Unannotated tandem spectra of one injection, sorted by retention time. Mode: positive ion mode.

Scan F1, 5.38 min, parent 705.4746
strong (>30%): 373.2752 357.2786 355.2633
medium (5-30%): 375.2957 374.2785 358.2831 356.2652 338.2553 337.2547 261.1881 249.1859 215.1806 135.1151
weak (<5%): 530.0541 415.2839 339.2627 321.2648 275.2065 255.1737 247.1709 243.2072 239.1800 229.1996 222.1594 175.1470 173.1284 162.8386 159.1150 133.1045 95.0870

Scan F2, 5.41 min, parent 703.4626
strong (>30%): 373.2728 355.2641
medium (5-30%): 580.2592 482.2896 375.2839 374.2761 371.1615 361.2382 357.2735 357.1470 356.2647 338.2600 337.2513 303.2438 297.2187 284.2138 267.2058 249.1910 248.1777 245.1903 241.1561 233.1650 227.1642 215.1785 213.1655 211.1456 197.1100 194.1291 183.1210 133.1038 121.9795 121.1029 89.0601
weak (<5%): 221.1548 213.1288 186.1338

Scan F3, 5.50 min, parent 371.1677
strong (>30%): 371.1628
medium (5-30%): 369.2088 346.2188 335.2529 328.2016 313.2214 305.0207 286.1116 280.9992 268.2633 249.1892 231.1728 227.1925 216.1032 200.0442 199.0443 184.1744 177.1663 139.0464 133.1013 121.0991 120.0885

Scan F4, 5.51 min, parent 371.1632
strong (>30%): 371.1633
medium (5-30%): 369.2836 360.0133 351.2812 351.1325 346.1998 335.2050 329.1865 317.1741 299.2285 227.0129 183.9532 99.0457 85.1014
weak (<5%): 353.2459 161.0552

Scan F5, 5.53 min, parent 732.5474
strong (>30%): 732.5540 730.9108 729.4380 724.6992 723.0101 716.3959 715.5356 713.3531 712.9912 712.1882 701.6383 695.3234 653.2662 559.1654 548.2355 438.1908 419.1789 405.1870 401.1597 399.3279 391.2957 387.1368 386.2014 385.2274 373.3203 331.2156 233.1785 212.1388 189.1099 175.1366 147.0318 144.0925 127.0387 119.0971 117.0921 92.9808

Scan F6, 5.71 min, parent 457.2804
strong (>30%): 457.2789
medium (5-30%): 455.3257 455.2831 445.6856 437.3380 415.1895 413.1779 409.6716 407.3344 314.2565 313.2726 310.0382 285.0880 265.1581 258.9864 229.1548 227.1796 223.1647 221.2009 219.2123 219.1810 199.1526 197.7791 177.1656 175.1019 173.1269 161.1352 161.0969 160.1235 147.1173 141.0681 135.1199 123.1174 121.1018 113.0576 83.0867

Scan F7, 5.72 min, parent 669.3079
strong (>30%): 669.3133
medium (5-30%): 667.3313 633.3725 622.8938 622.0353 609.2850 550.8484 549.9865 549.2634 359.2245 329.1668 287.2264 265.1636 228.1856 227.1770 190.1181 177.1113 171.0108 146.1009 133.0873 113.0620
weak (<5%): 666.3547 665.4629 603.3813 583.3186 539.2598 425.2959 357.2524 282.2444 277.1560 257.8147 221.1388 179.0146 110.1049 93.0711 92.0565

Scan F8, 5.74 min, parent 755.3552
strong (>30%): 755.3497 753.3720
medium (5-30%): 753.4990 752.3489 751.5328 732.3494 695.3554 693.3551 667.8883 637.3160 635.3076 633.3287 575.3065 558.6820 513.2874 499.4369 480.1342 453.2592 447.2458 419.2223 417.2354 411.2395 393.2386 392.1936 379.2962 325.0952 323.2046 262.2588 247.1998 239.1364 224.0985 185.1337 177.1122 151.0907 133.0881 85.1029

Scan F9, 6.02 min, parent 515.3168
strong (>30%): 515.3233 449.1633
medium (5-30%): 512.2889 511.3558 491.1761 489.2099 487.3005 472.1735 471.2427 470.3105 469.3189 458.3162 454.1784 452.1531 433.1159 425.2129 413.9563 389.2606 387.3446 336.2094 276.0338 261.2174 221.1438 213.0386 209.1174 196.1261 188.1557 187.1086 180.1403 173.9791 170.9673 145.1045 124.1230 121.0657 89.0587 82.0725

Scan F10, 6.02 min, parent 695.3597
strong (>30%): 695.3527 693.3578 637.3161 635.3296 633.3215 577.2906 575.3329 517.2792 457.2662 276.1525 147.1163 137.1378 133.0854 124.0799
medium (5-30%): 693.4670 693.3101 687.3423 652.0541 598.8044 598.4056 555.3057 518.2802 515.3271 407.1894 337.2314 295.1906 256.1674 254.1496 201.1631 188.8602 185.1284 171.1145 163.1499 159.1009 157.1014 121.0677

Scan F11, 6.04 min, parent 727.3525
strong (>30%): 386.1859 385.1804
medium (5-30%): 727.3583 725.4470 725.3032 724.7476 723.0596 721.4258 707.3976 689.4231 685.4424 671.0378 667.3210 660.3887 653.3685 641.6843 612.3179 599.3591 594.3607 574.9927 500.3851 429.2930 404.1808 402.1128 387.1764 385.3020 246.1413 243.1487 233.2217 186.1394 177.1055 171.1132 155.0982 119.0834 117.0727 111.0469

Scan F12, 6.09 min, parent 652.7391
strong (>30%): 651.0812 650.7463 646.6769 645.4185 630.7354 451.2300 407.2083 291.2326 232.1311 210.1181 177.1091 165.0901 144.0769 133.0871 121.0633 89.0601
medium (5-30%): 647.4047 647.0574 646.7322 603.5180 452.2340 399.2681 355.7383 323.8585 280.2757 247.2051 221.1426 155.1034 155.0089 134.0887 131.0742

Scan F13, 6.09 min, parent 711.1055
strong (>30%): 711.1022 709.4504 709.3505 177.1112 133.0877 89.0606
medium (5-30%): 707.7913 707.4214 611.3243 512.9790 495.2694 465.2238 463.2437 451.2221 435.2265 355.2296 353.2113 333.2180 294.6907 287.1779 273.2279 270.8369 265.1723 247.2055 232.1268 221.1454 215.1429 210.1165 190.1200 166.0898 159.1047 155.0966 144.0745 87.0463 85.1015

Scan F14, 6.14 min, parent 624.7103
strong (>30%): 622.0275
medium (5-30%): 624.7014 623.0353 540.0078 177.1119 133.0851 89.0594
weak (<5%): 558.0163 477.9887 289.9430 247.9317

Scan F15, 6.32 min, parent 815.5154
strong (>30%): 815.5131
weak (<5%): 813.5396 813.4563 813.4014 813.0133 812.5884 812.5417 812.4022 811.5578 811.5016 811.4128 809.0256 757.9687 743.4070 730.4118 729.4037 639.3306 551.3011 523.2748 507.2649 479.2457 464.2565 401.7579 391.1937 271.1548 249.2164 243.1170 200.1015 199.0954 184.0767 177.1113 161.1358 147.0683 133.0843 103.8644 89.0592

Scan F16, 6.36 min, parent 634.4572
strong (>30%): 634.4508 617.4218 133.0844
medium (5-30%): 631.4553 631.3836 579.3062 576.3211 558.3163 553.2994 529.3690 517.3126 317.2485 291.2319 248.2135 247.2047 177.1141 161.1161 159.1151 131.0632 121.0665 89.0593
weak (<5%): 629.4147 618.4215 613.7115 555.3588 527.3898 467.2883 337.7127 294.6903 292.2389 273.2182 165.0927 149.0901 135.1193 128.0651 98.0660

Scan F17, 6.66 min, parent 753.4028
strong (>30%): 753.4097 751.4163
medium (5-30%): 751.5121 750.4141 721.4501 701.3854 695.3839 694.3958 693.3848 691.4108 634.3846 633.3599 631.3694 628.6915 600.3640 573.3427 571.3513 558.5569 539.7562 513.3192 511.3237 453.3026 451.3114 431.3783 370.1787 333.2110 321.2382 311.2715 228.1494 177.1115 175.1414 133.0869
weak (<5%): 613.3414 393.2722 281.2152 273.2106

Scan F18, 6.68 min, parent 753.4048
strong (>30%): 753.4064
medium (5-30%): 751.5178 751.4270 694.3958 693.3831 691.4156 691.3643 671.7339 633.3546 573.3238 551.0178 514.3283 513.3243 453.2917 399.2643 377.9456 99.0816
weak (<5%): 750.7350 749.4592 692.4946 682.8459 667.9377 650.7750 634.3436 574.3586 574.2678 550.3726 501.3410 379.3164 294.0327 289.1641 287.1444 263.1531 254.1442 152.1141 145.0004

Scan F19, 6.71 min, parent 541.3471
strong (>30%): 541.3486
medium (5-30%): 539.3569 538.8602 538.3500 530.8593 530.3652 487.3582 441.2506 412.7605 409.4586 367.3796 341.1895 333.2223 323.7267 318.2134 279.3103 245.2191 232.1294 210.1231 199.1371 188.1017 177.1125 175.0922 166.0898 133.0844 124.0897 89.0600 87.0339 83.0874 80.0541
weak (<5%): 315.2976 271.2664 271.1584 254.1351 230.1132 183.2076

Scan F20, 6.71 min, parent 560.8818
strong (>30%): 560.8846 559.3492 552.3751 451.2799 440.2847 439.2989 383.4167 379.3108 259.2453 254.1512 177.1076 137.0921 135.1119 133.0826 123.1145 95.0849
medium (5-30%): 558.3984 553.3818 551.3034 535.8785 497.3206 459.7791 413.2905 379.2801 363.1916 300.3124 284.1927 279.8251 188.1048 161.1309 151.1470 149.0567 80.0572

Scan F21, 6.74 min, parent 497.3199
strong (>30%): 497.3198 495.2935
medium (5-30%): 486.3280 435.2672 395.7279 395.2319 376.2534 375.2525 232.1351 177.1117 166.0897 155.0988 144.0733 133.0851 89.0598
weak (<5%): 495.2265 494.8452 487.8368 486.8050 470.3411 465.3253 436.2729 419.2235 373.7136 324.2372 315.2310 243.1146 233.2227 221.1344 210.1131 188.1025 183.2155 175.1487 149.1303 99.1164 80.0471

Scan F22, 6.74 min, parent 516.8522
strong (>30%): 515.3099 508.3577 459.2517 406.2176 396.2292 359.1562 323.2303 320.6806 315.2161 254.1424 251.0589 249.1836 232.1284 213.1361 188.1034 177.1085 149.0937 144.0690 133.0873 117.0911 95.0796 89.0602 87.0423

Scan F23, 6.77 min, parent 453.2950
strong (>30%): 453.2946
medium (5-30%): 442.8138 232.1330 188.1043 177.1083 166.0902 144.0749 133.0848 89.0601
weak (<5%): 451.2965 443.7811 442.3046 420.2813 394.1762 362.7058 351.2081 340.2045 333.1936 329.6909 221.1367 199.1233 197.1036 190.1217 184.2112 178.1138 164.1031 155.0973 125.0595 117.0930 103.0715 87.0452 83.0874

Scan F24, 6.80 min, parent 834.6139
strong (>30%): 834.6194
medium (5-30%): 818.5833 779.4103 161.1210 159.1194 133.0854 89.0588
weak (<5%): 832.5681 832.4944 831.5072 812.2088 811.4379 777.4482 727.4437 717.4150 716.4229 713.3755 659.3896 637.4066 539.3289 483.6631 397.3203 337.2899 336.2595 332.0779 327.2163 261.1351 217.1360 188.1040 177.1133 171.1030 135.1072 134.0884 125.1290 87.0467 85.0988

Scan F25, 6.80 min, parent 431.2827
strong (>30%): 431.2823
medium (5-30%): 429.3224 327.1949 177.1120 133.0845 89.0602 83.0790
weak (<5%): 428.7661 414.2870 413.3313 413.2791 371.1598 340.7028 329.1765 314.1658 311.2082 171.1176 151.0731 144.0775 139.0734 123.1202

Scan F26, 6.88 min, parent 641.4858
strong (>30%): 641.4879 639.3695 315.2929 177.1138 133.0869 89.0602
medium (5-30%): 618.6885 597.4330 579.3544 578.5122 527.3344 522.7628 465.3624 459.2775 415.2523 403.3237 369.1855 353.2137 317.1840 298.1736 285.2573 277.1880 271.2598 265.1706 265.1334 255.2239 251.1231 227.2382 222.1921 221.1404 195.1378 167.0339 161.1159 142.1692 131.0661 117.0750

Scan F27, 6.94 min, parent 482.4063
strong (>30%): 482.4071 466.3825 465.3752 133.0851 89.0607
medium (5-30%): 467.3755 467.1561 284.1874 283.1740 183.2198 177.1075 165.1231
weak (<5%): 476.1100 466.7251 465.4721 464.7812 421.3467 355.2661 284.1468 281.1868 280.2167 271.2632 270.2981 245.1983 239.1525 221.1371 165.1664 163.0791 161.1308 127.1449 120.0637 113.1355 107.0679

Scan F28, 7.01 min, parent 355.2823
strong (>30%): 355.2832
medium (5-30%): 332.3015 331.3039
weak (<5%): 353.7389 353.3031 353.2463 339.2427 337.2699 335.2054 331.2567 324.3301 313.2943 309.2321 284.2106 242.2863 177.1700 151.0675 149.0999 147.0856 143.0905 131.0880 129.0671 114.0751 93.0293 86.0950 77.0052

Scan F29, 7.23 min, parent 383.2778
strong (>30%): 383.2737
medium (5-30%): 381.2723 338.2139 190.0705 87.0439
weak (<5%): 380.2922 372.7850 367.1756 351.1638 265.2458 255.1835 237.1454 158.0376

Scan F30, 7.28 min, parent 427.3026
strong (>30%): 427.3040
medium (5-30%): 166.0834 151.0790 133.0970 120.0795
weak (<5%): 425.3561 425.1285 424.3338 421.0339 407.3384 385.2404 382.2920 367.2136 339.3257 311.2988 305.2425 212.9060 188.0148 109.1005

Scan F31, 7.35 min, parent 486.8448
strong (>30%): 425.1761 384.2332 299.2930 254.1445 177.1090 170.9096 155.1750 133.0856 97.1048 89.0599 88.0481 81.0300
medium (5-30%): 485.2898 484.3918 481.2625 478.3264 476.9759 471.3660 428.7568 421.2317 377.2151 373.2288 315.2318 232.2092 210.1641 199.1341 155.1014 139.1438 127.1467 80.0555

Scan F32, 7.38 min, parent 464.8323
strong (>30%): 456.3133 188.1044 155.1013 144.0754 125.1306 107.0931 89.0572
medium (5-30%): 463.3100 459.2841 457.3298 450.3880 444.3547 418.2265 407.1952 405.2941 359.2679 356.0699 351.1996 347.1576 331.1802 330.1683 329.2483 267.1249 265.2240 255.2611 254.1386 253.1026 241.1936 233.1617 183.0610 177.1135 175.1245 166.1503 166.0933 109.1062

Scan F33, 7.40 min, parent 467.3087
strong (>30%): 467.3080
medium (5-30%): 456.3209 450.3847 351.1968 254.1382 233.1712 206.0983 205.0983 188.1058 188.0688 133.0857 117.0897 89.0573
weak (<5%): 465.2828 449.3774 413.2829 411.3400 377.2114 350.7281 309.1925 232.1329 199.1345 177.1126 166.0931 159.0927 155.0133 151.1155 130.0634 124.0796 123.0377 115.0746 113.1333 86.1035 85.1006

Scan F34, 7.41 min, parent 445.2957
strong (>30%): 445.2972
medium (5-30%): 443.3350 443.3073 443.2663 441.3235 434.3135 426.2943 399.2300 385.2969 343.8591 340.2051 329.1748 305.7687 221.1337 201.0646 178.0868 177.1172 175.1453 175.0905 161.1322 146.0719 144.0805 133.0873 102.0673 99.1183 89.0593

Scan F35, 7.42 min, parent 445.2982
strong (>30%): 445.2992
medium (5-30%): 434.8051 407.3647 387.3259 133.0883
weak (<5%): 443.3311 443.2921 442.7891 422.1758 408.2923 407.8255 399.2308 397.2142 392.2528 381.1913 327.1936 314.7815 262.2580 245.2229 235.1312 232.1363 221.1874 221.1434 200.1710 187.0678 177.1216 157.0565 140.0659 123.1185 87.0377 80.0551

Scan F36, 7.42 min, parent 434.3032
strong (>30%): 98.9837
medium (5-30%): 415.2036 377.2627 377.2323 320.0932 283.1987 242.2862 238.9796 214.9934 212.1961 178.1130 177.1147 166.0848 151.1458 141.0989 116.9959 113.1216 98.9583
weak (<5%): 432.2743 263.0959 235.2427

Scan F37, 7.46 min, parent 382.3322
strong (>30%): 382.3370 118.0883
medium (5-30%): 364.3157 361.1699 353.1529 336.3211 307.3373 283.2569 265.2548 153.1239 121.0995

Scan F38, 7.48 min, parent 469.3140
strong (>30%): 469.3184
medium (5-30%): 467.5354 467.3091 467.2608 466.5348 391.7173 187.0786 177.1077 147.0653 133.0830
weak (<5%): 466.3581 451.2305 433.2629 424.3507 408.3335 384.7396 347.0219 341.2822 313.0633 289.2978

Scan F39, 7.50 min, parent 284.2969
strong (>30%): 284.2948
medium (5-30%): 265.2621 264.8340 242.2789 242.2549 135.1179 109.1029 81.0663
weak (<5%): 267.2440 203.0904

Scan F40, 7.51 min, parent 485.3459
strong (>30%): 485.3468
medium (5-30%): 479.5861 359.0321 219.8483 199.1274 118.0907 87.0433
weak (<5%): 483.3487 483.2764 475.3057 468.4041 466.3829 456.2173 302.7935 293.2185 287.1464 183.1704 150.0871 113.0972

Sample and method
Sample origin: Homo sapiens
Mass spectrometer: maXis impact HD
Sample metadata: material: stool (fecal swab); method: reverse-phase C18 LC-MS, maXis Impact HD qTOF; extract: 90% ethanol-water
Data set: American Gut Phase 1 - Metabolomics
Keywords: human, stool, fecal, metabolome
Repository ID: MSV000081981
